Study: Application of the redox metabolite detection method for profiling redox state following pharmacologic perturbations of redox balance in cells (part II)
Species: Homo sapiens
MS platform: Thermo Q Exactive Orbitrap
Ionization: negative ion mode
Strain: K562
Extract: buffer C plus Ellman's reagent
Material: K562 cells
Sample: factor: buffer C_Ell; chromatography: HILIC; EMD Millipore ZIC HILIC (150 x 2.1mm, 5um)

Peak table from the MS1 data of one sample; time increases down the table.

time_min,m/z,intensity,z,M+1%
1.81,481.038,2.2e5,-,-
1.81,506.979,2.2e5,-,-
1.81,508.906,2.1e5,-,-
1.81,395.019,2.0e5,-,-
1.81,244.003,1.4e5,-,-
1.83,422.973,4.2e5,-,-
1.83,259.985,2.7e5,-,-
1.83,293.645,2.6e5,-,-
1.83,462.299,2.3e5,-,-
1.83,269.212,2.0e5,-,-
1.83,416.948,1.6e5,-,-
1.85,818.973,8.9e5,-,-
1.85,435.253,5.0e5,-,-
1.85,378.981,4.4e5,-,-
1.85,551.956,2.9e5,-,-
1.85,408.959,2.8e5,-,-
1.85,616.473,2.8e5,1,56
1.85,457.237,2.8e5,-,-
1.85,599.321,2.4e5,-,-
1.85,101.061,2.3e5,-,-
1.85,223.029,2.2e5,-,-
1.85,377.009,2.2e5,-,-
1.85,264.161,1.8e5,-,-
1.85,322.998,1.6e5,-,-
1.85,604.328,1.3e5,-,-
1.85,244.998,1.3e5,-,-
1.85,261.996,1.3e5,-,-
1.85,628.329,1.1e5,-,-
1.88,349.977,8.8e5,-,-
1.88,436.284,8.1e5,1,26
1.88,480.310,6.7e5,1,32
1.88,409.237,6.2e5,1,29
1.88,478.294,6.2e5,1,19
1.88,367.065,5.6e5,-,-
1.88,464.315,3.9e5,1,24
1.88,639.901,3.9e5,1,25
1.88,272.124,3.8e5,-,-
1.88,849.610,2.9e5,-,-
1.88,524.299,2.9e5,-,-
1.88,540.330,2.3e5,-,-
1.88,329.234,2.2e5,-,-
1.88,610.374,1.8e5,-,-
1.88,351.128,1.5e5,-,-
1.88,303.233,1.5e5,-,-
1.88,433.237,1.4e5,-,-
1.88,251.483,1.3e5,-,-
1.88,235.170,1.2e5,-,-
1.88,630.343,8.8e4,-,-
1.88,239.129,8.8e4,-,-
1.90,365.118,4.0e5,-,-
1.90,452.279,3.7e5,-,-
1.90,320.102,3.1e5,-,-
1.90,354.102,2.4e5,-,-
1.90,407.221,2.0e5,-,-
1.90,542.346,2.0e5,-,-
1.90,568.363,8.6e4,-,-
1.90,351.217,7.1e4,-,-
1.92,74.006,8.5e5,-,-
1.92,258.007,5.6e5,-,-
1.92,185.155,5.4e5,-,-
1.92,236.484,2.6e5,-,-
1.92,332.975,2.3e5,-,-
1.92,554.311,2.2e5,-,-
1.92,376.974,2.1e5,-,-
1.92,515.991,1.6e5,-,-
1.92,337.239,1.5e5,-,-
1.92,494.326,1.4e5,-,-
1.92,426.969,1.4e5,-,-
1.92,528.294,1.3e5,-,-
1.92,570.342,1.3e5,-,-
1.92,571.291,1.1e5,-,-
1.94,281.060,2.1e5,-,-
1.94,483.170,1.5e5,-,-
1.95,757.100,7.7e5,-,-
1.95,332.984,3.6e5,-,-
1.95,356.959,2.9e5,-,-
1.95,273.132,2.4e5,-,-
1.95,431.069,2.4e5,-,-
1.99,74.135,9.2e5,-,-
1.99,333.593,9.1e5,-,-
1.99,83.274,7.2e5,-,-
1.99,243.992,3.5e5,-,-
1.99,544.180,3.3e5,-,-
1.99,249.032,2.9e5,-,-
1.99,168.116,2.5e5,-,-
2.01,355.074,1.2e6,1,6
2.01,689.177,1.1e6,1,43
2.01,354.962,5.3e5,-,-
2.01,389.028,2.8e5,-,-
2.02,333.119,9.2e5,-,-
2.02,230.997,8.1e5,-,-
2.02,74.134,6.2e5,-,-
2.02,396.088,5.0e5,1,30
2.02,530.070,4.4e5,-,-
2.02,289.115,4.1e5,-,-
2.02,828.428,3.4e5,-,-
2.02,289.123,2.6e5,-,-
2.02,333.130,2.4e5,-,-
2.02,332.926,2.0e5,-,-
2.06,641.213,1.1e6,1,35
